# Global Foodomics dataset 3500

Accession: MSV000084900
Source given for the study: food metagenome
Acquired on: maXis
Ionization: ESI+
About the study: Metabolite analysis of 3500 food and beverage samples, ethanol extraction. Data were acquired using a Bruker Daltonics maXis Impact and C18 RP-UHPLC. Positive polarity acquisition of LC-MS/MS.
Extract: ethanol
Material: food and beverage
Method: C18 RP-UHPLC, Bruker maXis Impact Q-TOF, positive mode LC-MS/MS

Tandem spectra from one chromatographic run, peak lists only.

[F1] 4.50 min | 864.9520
[136.0760   7, 155.0799   5, 183.1519   8, 200.1027   13, 213.0904   11, 230.1134   100, 231.1144   16, 252.1357   6, 337.2242   21, 338.2280   6, 365.2184   19, 366.2176   4, 399.2022   4, 412.2216   5, 483.2581   5, 594.3241   31, 595.3197   8, 600.3282   7, 601.3345   5, 609.3409   8, 610.3475   4, 611.3103   10, 629.3260   5, 711.3729   5, 728.3882   13, 729.3889   7, 772.4037   13, 838.4492   16, 839.4446   7]

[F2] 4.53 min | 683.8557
[120.0806   68, 129.1003   12, 141.0999   9, 169.0981   13, 169.1334   5, 186.1251   9, 199.1014   6, 217.1330   27, 218.1352   6, 219.1487   100, 220.1540   16, 227.1033   25, 245.1288   24, 247.1440   78, 248.1507   6, 276.1586   11, 298.1714   7, 316.1607   7, 318.1821   17, 326.1729   24, 327.1756   8, 333.1733   9, 338.1362   6, 374.1717   6, 403.2073   11, 473.2386   7, 474.2491   5, 480.2475   17, 481.2512   5, 525.2668   15, 525.7698   15, 560.7888   18, 561.2908   12, 571.2889   5, 579.3145   6, 622.0292   13]

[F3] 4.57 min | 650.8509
[70.0677   5, 120.0821   5, 133.0600   5, 136.0759   6, 155.0803   11, 173.1283   19, 183.1486   10, 184.1520   3, 201.1228   37, 202.1235   4, 213.0880   10, 217.1340   9, 230.1134   100, 231.1166   12, 245.1263   6, 246.1323   3, 252.1361   8, 261.1247   3, 300.1917   22, 301.1943   5, 337.2227   27, 338.2236   7, 365.2176   20, 366.2202   6, 399.2025   7, 408.1966   3, 435.2627   3, 463.2548   5, 484.2881   3, 496.2588   3, 512.2862   4, 581.3425   5, 594.3199   8, 595.3234   4, 609.3347   9, 610.3414   5]

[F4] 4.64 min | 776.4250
[120.0785   4, 169.1428   4, 197.1283   11, 209.0920   4, 230.1136   25, 231.1164   5, 245.1128   100, 246.1167   14, 296.1959   18, 297.2014   5, 331.1642   17, 342.1816   8, 343.1825   4, 355.1631   9, 356.1490   6, 367.2719   5, 373.1773   5, 395.2668   11, 427.2713   5, 455.2668   7, 456.2727   4, 472.2974   4, 486.2711   4, 496.3116   8, 527.2828   7, 583.3242   31, 584.3193   15, 598.3471   6, 608.3392   6, 626.3553   7, 627.3427   7, 682.4020   5, 707.4052   14, 708.4126   6, 725.4189   21, 726.4242   9]

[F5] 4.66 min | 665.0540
[70.0667   19, 86.0973   9, 120.0817   22, 141.1012   23, 146.0598   7, 157.0960   9, 159.0896   27, 167.0830   21, 169.0962   21, 183.1481   32, 185.0935   10, 188.0702   68, 189.0746   12, 205.0992   29, 207.1125   24, 211.1427   13, 212.1036   34, 235.1058   7, 245.1123   9, 256.1310   14, 314.1461   8, 318.1803   7, 375.2026   11, 415.2384   13, 419.1569   10, 419.1923   8, 437.1648   9, 516.2095   8, 534.2229   30, 535.2248   9, 576.9299   10, 587.2413   7, 605.2581   32, 606.2607   11, 622.0285   100, 623.0272   8]

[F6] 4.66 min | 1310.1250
[169.0973   4, 183.1489   4, 211.1445   10, 256.1280   3, 318.1809   4, 385.1867   3, 403.2000   4, 415.2334   49, 416.2350   13, 417.2431   3, 419.1926   3, 490.2303   4, 516.2042   2, 534.2204   8, 546.2701   7, 547.2772   3, 587.2466   5, 605.2556   19, 606.2601   7, 647.3080   4, 690.3458   11, 691.3491   5, 700.3296   5, 718.3409   39, 719.3428   11, 720.3450   3, 929.4395   5, 930.4395   3, 1102.5138   3, 1103.0028   3, 1103.5116   3, 1139.5784   2, 1207.5771   5, 1208.0824   3, 1301.1100   3, 1310.1259   100]

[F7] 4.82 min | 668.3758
[70.0660   10, 91.0537   2, 120.0825   2, 131.0854   3, 135.0442   3, 139.0378   6, 145.1019   4, 157.1020   4, 173.1336   3, 183.1181   3, 185.1333   2, 201.1251   3, 207.0668   3, 207.1176   3, 217.1301   5, 227.1038   2, 243.1391   6, 245.1127   100, 246.1154   16, 253.1221   3, 253.1662   3, 277.0727   3, 295.1384   3, 325.2103   3, 366.2522   5, 392.1841   3, 449.2009   3, 467.2061   7, 472.7893   3, 485.2170   6, 486.2296   3, 489.2368   3, 513.3156   3, 540.0037   3, 622.0286   53, 623.0308   7]

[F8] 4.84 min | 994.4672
[130.0670   7, 136.0760   7, 159.0934   18, 182.0811   10, 183.1103   10, 214.0950   17, 215.1037   9, 223.1430   8, 245.1254   8, 253.1201   10, 263.1048   10, 279.1298   7, 294.1807   100, 295.1816   15, 296.1957   6, 322.1613   8, 348.1310   19, 354.1632   14, 388.1958   6, 405.2263   6, 431.2066   6, 438.2027   6, 449.1928   7, 452.2569   10, 615.3273   18, 624.2712   6, 641.3046   23, 642.3212   11, 701.2983   15, 702.2958   9, 742.3560   14, 781.3933   6, 808.3749   10, 812.3569   12, 813.3722   10, 994.4687   66]

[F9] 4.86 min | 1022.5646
[183.1490   13, 211.1443   14, 231.1693   21, 370.1403   25, 372.1583   19, 400.1490   38, 415.2348   15, 418.1582   13, 441.3080   45, 442.3076   14, 499.1815   43, 511.1839   21, 529.1926   65, 530.1938   18, 547.2024   15, 725.3139   15, 730.9545   18, 731.4510   18, 879.9620   16, 880.4731   14, 936.5071   15, 937.0053   15, 941.0306   14, 980.0402   34, 980.5439   30, 981.0426   18, 986.0466   14, 986.5397   15, 995.0470   91, 995.5475   100, 996.0486   65, 996.5497   34, 1013.0510   22, 1013.5591   25, 1014.0582   18, 1022.5652   29]

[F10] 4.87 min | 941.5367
[136.0756   40, 169.1332   14, 181.0966   27, 183.1495   8, 197.1286   15, 211.1440   12, 231.1700   19, 258.1083   11, 264.1342   7, 275.1028   12, 292.1288   78, 293.1316   12, 310.2123   8, 324.2276   10, 326.1710   7, 421.1717   63, 422.1745   15, 441.3078   30, 615.8691   10, 616.3705   8, 617.2923   14, 730.3768   20, 730.9524   20, 731.3829   8, 731.4522   14, 731.9540   8, 787.3998   7, 795.4746   8, 795.9730   7, 825.9500   16, 826.4544   16, 826.9546   8, 882.4942   12, 882.9977   13, 883.4989   8, 941.5363   100]

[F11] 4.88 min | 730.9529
[70.0664   13, 86.0969   13, 169.1329   100, 170.1372   14, 183.1499   15, 197.1277   80, 198.1295   12, 211.1447   15, 231.1693   20, 310.2116   19, 324.2289   7, 367.2342   14, 441.3050   13, 461.2672   5, 461.7697   5, 496.8042   7, 497.3065   5, 510.8013   27, 511.3035   22, 511.8008   7, 517.8072   5, 559.3287   32, 559.8276   15, 560.3338   8, 601.8746   5, 602.3745   10, 615.8696   31, 616.3731   32, 616.8729   13, 632.8895   4, 658.9173   5, 672.4114   10, 672.9122   18, 673.4119   8, 719.4539   5, 730.9524   51]

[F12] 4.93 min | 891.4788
[197.1291   21, 199.1078   18, 227.1024   60, 230.1144   33, 244.1280   11, 249.1257   18, 296.1975   36, 298.1758   16, 326.1718   46, 331.1597   32, 341.1802   26, 342.1826   16, 395.2660   27, 397.2432   13, 430.2262   9, 455.2663   22, 472.2915   8, 475.2215   63, 476.2249   25, 486.2695   10, 496.3146   15, 527.2847   13, 529.2967   9, 583.3258   71, 584.3260   25, 608.3355   15, 624.3690   8, 626.3504   38, 627.3519   12, 682.3986   8, 707.4105   28, 708.4028   18, 725.4200   100, 726.4196   35, 727.4277   9, 809.4178   16]

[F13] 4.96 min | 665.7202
[86.0993   3, 101.0702   4, 120.0813   3, 136.0758   5, 183.1488   5, 206.1176   13, 231.1220   3, 249.1612   4, 258.1095   9, 405.2189   9, 437.2121   3, 496.8227   3, 534.2537   5, 558.0100   4, 574.3729   3, 622.0312   100, 623.0315   14]

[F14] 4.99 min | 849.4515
[70.0585   5, 110.0741   5, 120.0822   15, 126.0563   5, 147.0722   5, 155.1191   5, 226.1204   4, 243.1069   4, 244.0945   5, 244.1297   49, 245.1131   33, 246.1168   4, 252.1434   4, 261.1280   4, 263.1385   6, 278.1476   9, 279.1499   5, 296.1572   7, 296.1917   6, 338.1763   4, 340.1614   6, 341.1820   100, 342.1807   24, 347.1868   5, 365.1917   29, 366.2017   7, 367.2340   8, 395.2315   18, 455.2638   4, 478.2793   16, 489.2427   6, 526.2681   6, 673.3419   7, 783.7429   6, 784.1022   4, 847.4315   4]

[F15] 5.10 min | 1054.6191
[86.0969   15, 136.0750   47, 169.1326   12, 197.1281   14, 199.1815   20, 211.1458   16, 227.1748   50, 258.1107   24, 292.1293   48, 293.1337   11, 299.1709   10, 324.2252   11, 356.2180   11, 390.2384   18, 404.1472   11, 405.2125   18, 407.2633   13, 421.1748   42, 428.2131   24, 441.3073   34, 442.3150   11, 490.3039   10, 518.2960   35, 519.2993   13, 534.2590   17, 619.3477   14, 647.3402   73, 648.3441   23, 843.4578   10, 939.0413   14, 939.5429   11, 956.5502   21, 957.5476   13, 995.5816   11, 996.0789   11, 1054.6194   100]

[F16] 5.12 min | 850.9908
[70.0671   11, 86.0969   20, 169.1331   61, 183.1488   27, 197.1289   13, 211.1435   33, 212.1468   8, 231.1702   60, 324.2268   24, 338.1356   62, 339.1368   14, 367.2357   8, 409.2103   62, 410.2110   12, 437.2023   100, 438.2065   24, 441.3089   51, 442.3094   13, 461.2667   11, 550.2883   55, 551.2901   12, 607.3082   18, 615.8719   12, 616.8458   9, 630.8417   19, 631.3396   9, 632.8934   9, 679.3633   10, 679.8652   12, 683.3972   8, 711.3945   10, 730.9551   10, 731.4547   8, 735.9102   13, 736.4070   13, 792.4547   8]

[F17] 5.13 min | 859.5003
[86.0969   17, 169.1333   43, 183.1497   20, 197.1272   10, 211.1447   25, 231.1701   49, 324.2245   10, 338.1334   37, 409.2081   39, 410.2103   13, 437.2043   100, 438.2081   19, 441.3069   44, 442.3106   9, 517.8143   8, 522.2976   7, 550.2844   39, 551.2892   15, 607.3112   15, 615.8719   13, 616.8393   11, 617.3489   10, 630.8406   19, 631.3432   10, 632.8912   7, 711.3977   9, 731.4524   9, 735.9055   11, 736.4097   15, 741.9420   9, 742.4511   12, 754.8893   8, 792.4509   9, 792.9521   14, 812.4454   11, 812.9450   12]

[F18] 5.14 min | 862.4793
[86.0966   5, 169.1333   14, 183.1486   6, 197.1285   5, 211.1443   8, 231.1704   15, 232.1741   2, 310.2106   3, 324.2291   3, 338.1338   12, 409.2082   17, 410.2119   4, 437.2050   26, 438.2065   9, 441.3086   14, 442.3099   4, 461.2675   2, 550.2866   11, 551.2838   4, 607.3099   5, 608.3138   3, 616.8477   2, 617.3399   3, 630.8398   5, 631.3401   3, 711.3903   2, 730.9534   3, 735.9083   4, 736.4094   3, 741.9470   4, 742.4449   2, 792.4403   3, 792.9555   5, 793.4571   2, 812.4446   5, 862.4819   100]

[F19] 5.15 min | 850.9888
[70.0664   8, 86.0972   15, 169.1335   67, 183.1505   34, 197.1282   19, 211.1445   33, 231.1699   65, 232.1750   8, 310.2141   8, 324.2284   17, 338.1344   58, 339.1375   15, 367.2355   8, 409.2079   56, 410.2120   12, 437.2032   100, 438.2073   27, 441.3078   37, 442.3091   14, 461.2666   8, 510.8062   9, 522.2941   7, 550.2873   35, 551.2897   12, 607.3076   16, 608.3135   7, 615.8726   7, 617.3417   7, 630.8409   18, 631.3418   11, 679.3671   10, 683.3963   10, 711.3920   12, 731.4523   9, 735.9061   7, 736.4125   9]

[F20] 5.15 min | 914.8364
[150.0585   13, 197.1283   15, 199.1073   15, 226.1181   18, 227.1019   69, 249.1269   28, 296.1963   17, 326.1705   44, 327.1747   12, 340.1609   36, 342.1811   23, 395.2679   11, 425.2517   12, 427.2710   13, 453.2465   48, 454.2448   14, 455.2635   29, 472.2929   13, 475.2228   96, 476.2280   28, 486.2723   14, 537.3016   15, 540.2816   16, 555.3242   14, 583.3231   100, 584.3244   36, 635.3528   22, 636.3467   17, 638.3490   34, 639.3560   11, 653.3610   83, 654.3656   38, 809.4194   20, 834.4757   14, 908.4893   21, 909.4955   11]

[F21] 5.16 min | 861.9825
[86.0946   5, 120.0810   3, 169.1332   24, 183.1483   5, 197.1287   4, 211.1431   12, 231.1709   18, 244.1295   3, 324.2303   6, 338.1349   13, 341.1794   4, 409.2038   19, 410.2125   5, 437.2038   31, 438.2060   10, 441.3070   15, 442.3073   4, 508.7822   3, 518.7653   3, 550.2893   14, 551.2923   4, 583.3271   4, 607.3024   3, 616.8468   4, 630.8392   4, 632.8875   3, 679.3732   6, 711.4017   5, 722.4095   4, 730.9626   4, 735.9081   6, 742.4435   4, 792.9506   7, 803.4236   4, 812.9545   6, 861.9815   100]

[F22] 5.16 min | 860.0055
[86.0967   31, 136.0746   48, 169.1310   72, 211.1391   54, 231.1680   58, 324.2312   23, 338.1374   80, 367.2362   28, 409.2094   65, 437.2023   100, 441.3067   76, 510.8119   46, 517.8158   26, 550.2845   67, 551.2952   45, 631.3386   31, 679.3551   24, 736.9144   41, 741.9475   28, 742.9260   24, 812.4564   36, 812.9625   24]

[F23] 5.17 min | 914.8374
[70.0659   12, 150.0578   13, 169.1323   11, 197.1279   13, 199.1086   19, 226.1181   17, 227.1025   70, 249.1258   24, 296.1958   19, 326.1710   51, 340.1620   43, 342.1820   22, 395.2668   11, 425.2479   16, 427.2709   15, 453.2448   52, 454.2515   11, 455.2657   40, 472.2923   15, 475.2227   100, 476.2253   24, 537.2999   14, 540.2786   13, 555.3281   14, 583.3239   95, 584.3270   33, 635.3513   28, 636.3439   15, 638.3495   29, 653.3633   74, 654.3636   24, 682.3942   11, 809.4229   15, 834.4704   15, 908.4855   15, 909.4952   11]

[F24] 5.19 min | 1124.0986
[150.0585   10, 197.1285   15, 199.1073   12, 200.1034   9, 227.1032   50, 230.1147   11, 249.1272   24, 296.1957   23, 298.1770   11, 326.1708   45, 340.1626   11, 342.1833   23, 391.2354   11, 409.2427   11, 453.2422   9, 455.2643   27, 472.2914   14, 475.2219   100, 476.2246   25, 537.3041   12, 555.3292   9, 583.3228   86, 584.3287   30, 620.3385   11, 638.3509   36, 639.3530   9, 682.3912   10, 728.3911   15, 809.4209   12, 891.4592   10, 908.4874   18, 977.5723   10, 1032.6125   15, 1057.5358   41, 1058.5442   26, 1059.5381   11]

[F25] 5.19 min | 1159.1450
[197.1294   5, 199.1072   15, 227.1037   39, 249.1279   8, 308.1975   8, 326.1723   31, 327.1710   5, 340.1638   10, 341.1786   7, 342.1823   8, 409.2387   5, 455.2685   15, 456.2654   6, 457.2093   5, 472.2959   5, 475.2220   100, 476.2289   16, 477.2254   5, 537.2964   8, 583.3263   48, 584.3319   13, 585.3312   5, 603.2719   9, 620.3392   7, 638.3504   17, 639.3647   8, 809.4209   8, 865.4420   5, 865.4949   5, 908.4805   7, 933.5530   5, 1032.6139   12, 1033.6198   7, 1057.5375   52, 1058.5463   27, 1059.5330   8]

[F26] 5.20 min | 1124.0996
[150.0582   11, 197.1263   13, 199.1077   15, 200.1060   10, 227.1024   57, 230.1135   11, 249.1264   22, 296.1963   20, 308.1959   11, 326.1721   38, 340.1610   10, 342.1812   16, 395.2682   13, 409.2456   15, 453.2451   11, 455.2661   30, 472.2888   16, 475.2227   100, 476.2234   26, 537.3033   14, 555.3311   14, 583.3242   92, 584.3254   31, 620.3380   13, 638.3518   35, 639.3586   11, 682.3884   9, 728.3920   20, 809.4146   12, 891.4579   12, 908.4943   17, 1032.6079   13, 1033.6113   10, 1057.5396   32, 1058.5417   24, 1059.5399   10]

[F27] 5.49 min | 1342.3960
[199.1076   6, 227.1028   23, 249.1284   7, 296.1943   7, 300.1886   9, 326.1704   21, 340.1628   8, 342.1834   9, 395.2663   6, 409.2463   5, 453.2482   8, 455.2648   9, 463.2535   8, 475.2224   100, 476.2253   24, 477.2222   7, 537.2977   6, 583.3249   54, 584.3243   16, 603.2831   7, 638.3505   23, 639.3544   8, 682.3896   7, 707.3779   7, 809.4238   6, 864.4596   5, 908.4850   7, 933.5496   7, 968.0289   8, 968.5262   9, 1032.6080   22, 1033.6135   12, 1057.5387   39, 1058.5431   22, 1059.5372   6, 1071.5883   8]

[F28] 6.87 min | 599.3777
[311.1821   34, 312.1827   4, 339.2891   100, 340.2928   19, 341.3011   4]

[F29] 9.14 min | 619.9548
[125.9887   3, 269.9329   2, 274.9320   2, 287.9443   3, 289.9431   5, 290.9265   3, 331.9550   10, 333.9494   2, 349.9619   2, 351.9607   7, 352.9455   2, 353.9525   4, 371.9666   2, 373.9639   4, 391.9721   3, 393.9703   18, 395.9648   4, 411.9807   2, 413.9751   9, 415.9718   13, 455.9876   16, 457.9804   7, 475.9922   21, 477.0002   2, 477.9889   37, 478.9806   3, 496.0034   2, 540.0062   100, 541.0070   11, 558.0172   31, 559.0192   4]

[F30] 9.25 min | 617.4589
[247.9300   3, 269.9376   5, 274.9323   4, 287.9503   4, 289.9407   10, 291.9430   3, 310.9917   3, 311.9489   3, 329.9580   3, 331.9488   9, 333.9482   5, 336.9485   2, 349.9686   3, 351.9626   8, 353.9573   6, 354.9375   2, 371.9700   3, 373.9623   3, 391.9428   2, 391.9773   3, 393.9743   20, 395.9621   3, 413.9742   13, 415.9760   11, 416.9607   3, 433.9822   3, 455.9871   20, 457.9832   6, 475.9926   22, 477.9883   44, 478.9803   4, 494.0009   3, 540.0065   100, 541.0067   9, 558.0172   44, 617.4611   100]
